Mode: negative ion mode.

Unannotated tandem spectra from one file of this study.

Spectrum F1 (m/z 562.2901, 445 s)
- 68.9956:4
- 112.9859:81
- 470.2630:100
- 516.2763:76

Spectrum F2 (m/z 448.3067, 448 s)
- 74.0247:1
- 448.3062:100

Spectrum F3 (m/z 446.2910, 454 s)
- 74.0250:1
- 446.2904:100

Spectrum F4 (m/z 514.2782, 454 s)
- 446.2908:100

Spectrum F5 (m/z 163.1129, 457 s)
- 144.9441:1
- 148.0897:5
- 163.1126:100

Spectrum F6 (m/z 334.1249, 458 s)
- 157.9920:100
- 334.1245:7

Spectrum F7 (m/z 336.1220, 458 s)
- 157.9919:100
- 159.9834:11
- 243.8725:6

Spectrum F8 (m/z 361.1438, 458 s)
- 61.9885:100

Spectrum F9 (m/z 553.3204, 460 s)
- 221.0796:1
- 553.3190:100

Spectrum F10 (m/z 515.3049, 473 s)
- 338.2271:1
- 515.3035:100

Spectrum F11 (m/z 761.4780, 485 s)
- 448.3085:100

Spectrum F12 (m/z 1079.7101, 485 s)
- 259.2459:3
- 283.2637:32
- 303.2328:100
- 449.3063:5
- 480.2974:4
- 480.3106:6
- 766.5366:29

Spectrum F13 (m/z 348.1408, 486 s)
- 157.9922:100
- 348.1416:6

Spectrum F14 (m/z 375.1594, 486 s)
- 61.9887:100

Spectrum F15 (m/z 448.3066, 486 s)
- 74.0249:1
- 448.3057:100

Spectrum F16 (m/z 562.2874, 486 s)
- 68.9962:4
- 112.9858:49
- 221.1177:27
- 249.1093:20
- 312.1603:7
- 470.2686:76
- 516.2770:100

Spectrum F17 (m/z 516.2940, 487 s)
- 448.2767:61
- 452.2764:4
- 470.2854:14
- 516.2925:100

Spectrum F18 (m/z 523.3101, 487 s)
- 112.9880:100

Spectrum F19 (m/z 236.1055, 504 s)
- 61.9889:16
- 101.9409:59
- 102.9464:4
- 145.9314:55
- 146.9377:7
- 177.0927:4
- 192.1157:22
- 217.9135:5
- 218.0924:7
- 236.1052:100

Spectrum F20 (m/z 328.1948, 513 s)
- 79.9573:6
- 80.9651:3
- 157.9889:1
- 158.9973:7
- 159.9901:1
- 328.1953:100

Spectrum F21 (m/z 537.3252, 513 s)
- 537.2762:1
- 537.3240:100

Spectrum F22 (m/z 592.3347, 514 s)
- 265.1472:100

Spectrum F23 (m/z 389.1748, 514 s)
- 61.9889:100

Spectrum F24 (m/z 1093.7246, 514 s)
- 259.2430:5
- 283.2547:20
- 303.2327:100
- 480.3068:7
- 766.5242:18

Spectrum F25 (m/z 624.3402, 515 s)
- 297.1532:100

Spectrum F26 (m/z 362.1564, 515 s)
- 157.9918:100
- 316.1988:10
- 362.1520:6

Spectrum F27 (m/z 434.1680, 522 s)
- 102.0196:3
- 370.2096:1
- 434.1673:100

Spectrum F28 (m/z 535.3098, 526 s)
- 535.3096:100

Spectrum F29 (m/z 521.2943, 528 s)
- 96.9602:100

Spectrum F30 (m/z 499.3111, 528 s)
- 89.0245:1
- 112.9850:1
- 301.2142:1
- 302.2206:2
- 499.3099:100
